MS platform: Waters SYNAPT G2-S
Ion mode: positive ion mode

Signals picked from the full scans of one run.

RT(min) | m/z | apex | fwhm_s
2.10 | 176.0370 | 1.7e3 | 17
2.10 | 131.0446 | 1.7e3 | 29
2.10 | 339.0543 | 1.6e3 | 26
2.10 | 662.0898 | 1.5e3 | 29
2.10 | 238.0927 | 1.5e3 | 16
2.10 | 358.0667 | 1.4e3 | 43
2.10 | 294.5383 | 1.4e3 | 43
2.10 | 362.0450 | 1.4e3 | 41
2.10 | 488.1155 | 1.3e3 | 26
2.10 | 302.5262 | 1.2e3 | 34
2.10 | 673.5788 | 1.2e3 | 29
2.10 | 234.0476 | 1.1e3 | 34
2.10 | 699.0453 | 1.1e3 | 26
2.10 | 165.0643 | 8.2e2 | 50
2.18 | 332.1088 | 6.0e3 | 24
2.18 | 402.1251 | 5.1e3 | 24
2.18 | 455.0882 | 4.9e3 | 33
2.18 | 701.0815 | 3.7e3 | 41
2.18 | 366.1265 | 3.6e3 | 17
2.18 | 173.1284 | 3.5e3 | 36
2.18 | 319.0620 | 2.4e3 | 26
2.18 | 477.0700 | 2.3e3 | 26
2.18 | 717.0524 | 1.9e3 | 55
2.18 | 503.2543 | 1.2e3 | 26
2.18 | 700.0415 | 1.2e3 | 29
2.18 | 138.0530 | 8.8e2 | 43
2.18 | 691.0685 | 8.7e2 | 29
2.18 | 329.0638 | 7.5e2 | 26
2.24 | 132.1021 | 4.9e3 | 33
2.24 | 122.0237 | 3.3e3 | 17
2.24 | 212.1274 | 2.0e3 | 29
2.24 | 758.2005 | 1.8e3 | 29
2.24 | 204.0562 | 1.4e3 | 50
2.24 | 173.0806 | 1.2e3 | 38
2.24 | 128.0707 | 9.8e2 | 36
2.24 | 444.0293 | 9.1e2 | 33
2.24 | 839.2411 | 8.7e2 | 24
2.24 | 153.9115 | 7.1e2 | 33
2.32 | 280.0916 | 1.0e4 | 38
2.32 | 813.1578 | 5.2e3 | 34
2.32 | 118.0866 | 5.0e3 | 67
2.32 | 296.0643 | 3.8e3 | 36
2.32 | 193.1078 | 3.7e3 | 13
2.32 | 159.1131 | 2.7e3 | 21
2.32 | 252.0765 | 2.4e3 | 46
2.32 | 144.1020 | 2.4e3 | 36
2.32 | 842.2533 | 2.2e3 | 33
2.32 | 652.0499 | 1.4e3 | 41
2.32 | 210.1116 | 9.3e2 | 29
2.32 | 296.5707 | 9.2e2 | 21
2.32 | 380.0595 | 9.2e2 | 26
2.32 | 389.5720 | 8.5e2 | 21
2.32 | 589.1301 | 8.0e2 | 41
2.32 | 257.1454 | 7.7e2 | 21
2.32 | 150.0546 | 7.0e2 | 29
2.38 | 136.0397 | 4.7e3 | 25
2.38 | 175.0477 | 4.4e3 | 21
2.38 | 388.1073 | 3.8e3 | 29
2.38 | 281.5654 | 3.0e3 | 29
2.38 | 366.1066 | 2.4e3 | 50
2.38 | 835.1385 | 2.4e3 | 29
2.38 | 408.0928 | 2.3e3 | 21
2.38 | 167.1182 | 1.9e3 | 50
2.38 | 159.0649 | 1.8e3 | 36
2.38 | 386.0968 | 1.6e3 | 34
2.38 | 407.0805 | 1.5e3 | 25
2.38 | 156.0420 | 1.2e3 | 67
2.38 | 831.1238 | 1.2e3 | 38
2.38 | 352.0865 | 1.1e3 | 24
2.38 | 149.0226 | 9.7e2 | 96
2.38 | 143.0318 | 8.6e2 | 62
2.38 | 169.9862 | 7.3e2 | 21
2.47 | 232.1538 | 8.5e3 | 46
2.47 | 390.0932 | 8.2e3 | 29
2.47 | 361.0924 | 4.3e3 | 29
2.47 | 223.1072 | 4.2e3 | 29
2.47 | 308.5721 | 2.4e3 | 21
2.47 | 127.0390 | 2.1e3 | 38
2.47 | 398.0761 | 1.8e3 | 29
2.47 | 136.9313 | 1.5e3 | 38
2.47 | 193.9295 | 1.3e3 | 29
2.47 | 154.0503 | 1.3e3 | 24
2.47 | 256.0818 | 1.1e3 | 21
2.47 | 418.0712 | 9.0e2 | 21
2.47 | 244.0777 | 8.6e2 | 33
2.47 | 151.9222 | 8.4e2 | 29
2.47 | 690.2103 | 7.8e2 | 33
2.47 | 182.0812 | 6.0e2 | 24
2.53 | 153.0661 | 6.7e3 | 21
2.53 | 819.1703 | 5.6e3 | 29
2.53 | 828.1191 | 4.6e3 | 29
2.53 | 305.5762 | 4.5e3 | 29
2.53 | 757.1969 | 4.2e3 | 34
2.53 | 314.5808 | 3.9e3 | 29
2.53 | 841.1524 | 3.5e3 | 25
2.53 | 389.0709 | 2.3e3 | 29
2.53 | 313.0846 | 1.8e3 | 21
2.53 | 238.0718 | 1.2e3 | 29
2.53 | 410.5909 | 1.2e3 | 21
2.53 | 434.1193 | 1.1e3 | 21
